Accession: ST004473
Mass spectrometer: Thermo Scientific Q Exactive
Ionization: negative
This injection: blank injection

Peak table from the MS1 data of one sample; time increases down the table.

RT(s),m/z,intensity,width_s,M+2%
392,906.256,1.0e5,9,-
392,905.258,1.0e5,15,-
392,703.502,1.0e5,2,-
393,551.994,4.6e5,45,-
393,571.992,1.4e5,38,-
393,141.973,1.1e5,85,-
393,731.334,1.6e5,42,-
393,533.660,1.4e5,4,-
393,534.991,1.3e5,5,-
393,540.497,1.1e5,17,-
393,534.325,1.1e5,12,-
393,656.669,1.0e5,6,-
393,492.487,3.6e5,80,-
393,658.000,2.2e5,34,-
394,462.324,2.8e5,26,-
394,678.997,1.5e5,37,-
394,491.488,5.4e5,106,-
394,785.003,3.8e5,44,-
394,551.328,3.8e5,43,-
394,293.176,1.5e5,54,-
394,931.260,1.4e5,23,-
394,385.482,3.7e5,85,-
394,641.664,2.9e5,29,-
394,425.657,2.4e5,27,-
394,461.658,2.1e5,15,-
394,981.344,1.7e5,10,-
394,698.661,1.6e5,21,-
394,980.013,1.5e5,17,-
394,982.010,1.0e5,4,-
395,479.991,3.2e5,53,-
395,304.979,2.5e5,69,-
395,391.653,1.7e5,31,-
395,625.327,1.1e5,12,-
395,836.675,4.0e5,71,-
395,606.329,2.3e5,7,-
395,873.341,1.6e5,8,-
395,499.324,1.4e5,45,-
395,803.337,2.3e5,17,-
395,657.335,1.6e5,40,-
396,203.042,2.3e5,76,-
396,731.999,1.9e5,9,-
396,786.334,1.9e5,5,-
396,433.492,1.7e5,64,-
396,835.343,2.4e5,45,-
396,839.504,1.4e5,10,-
396,904.260,1.5e5,6,-
397,660.663,2.2e5,27,-
397,819.006,1.1e5,9,-
397,407.989,1.1e6,110,-
397,383.485,9.7e5,105,-
397,329.981,1.2e5,23,-
397,929.008,1.1e5,3,-
397,765.339,2.2e5,39,-
397,72.963,1.6e5,8,-
397,141.030,1.5e5,19,-
397,786.001,1.2e5,16,-
397,943.513,1.1e5,8,-
398,444.656,4.7e5,66,-
398,553.991,3.0e5,40,-
398,622.000,1.9e5,61,-
398,501.654,2.5e5,36,-
399,587.330,2.1e5,2,-
399,927.009,1.1e5,5,-
399,694.002,5.7e5,57,-
399,465.985,4.1e5,106,-
399,553.325,3.9e5,58,-
399,840.004,3.8e5,71,-
399,839.005,3.0e5,43,-
399,410.652,2.5e5,67,-
399,917.511,2.2e5,6,-
399,931.760,1.6e5,5,-
399,892.507,1.2e5,32,-
399,841.335,1.2e5,10,-
399,129.940,1.2e5,79,-
399,767.335,2.5e5,25,-
400,498.658,1.3e5,21,-
400,903.261,1.2e5,10,-
400,838.672,4.0e5,68,-
400,659.998,2.6e5,32,-
400,543.493,2.6e5,91,-
400,932.258,1.4e5,15,-
400,567.998,1.3e5,23,-
400,818.341,1.1e5,4,-
401,500.322,6.5e5,76,-
401,695.999,4.9e5,57,-
401,692.670,2.8e5,26,-
401,605.663,2.4e5,32,-
401,587.995,2.1e5,17,-
401,874.672,1.5e5,10,-
401,572.991,1.4e5,11,-
401,585.998,1.1e5,9,-
401,697.996,2.4e5,3,-
401,439.484,2.3e5,72,-
401,804.002,1.6e5,15,-
401,918.510,1.3e5,11,-
401,695.000,1.3e5,28,-
401,656.670,1.0e5,5,-
401,838.007,7.5e5,57,-
401,487.494,3.8e5,90,-
401,697.330,3.0e5,57,-
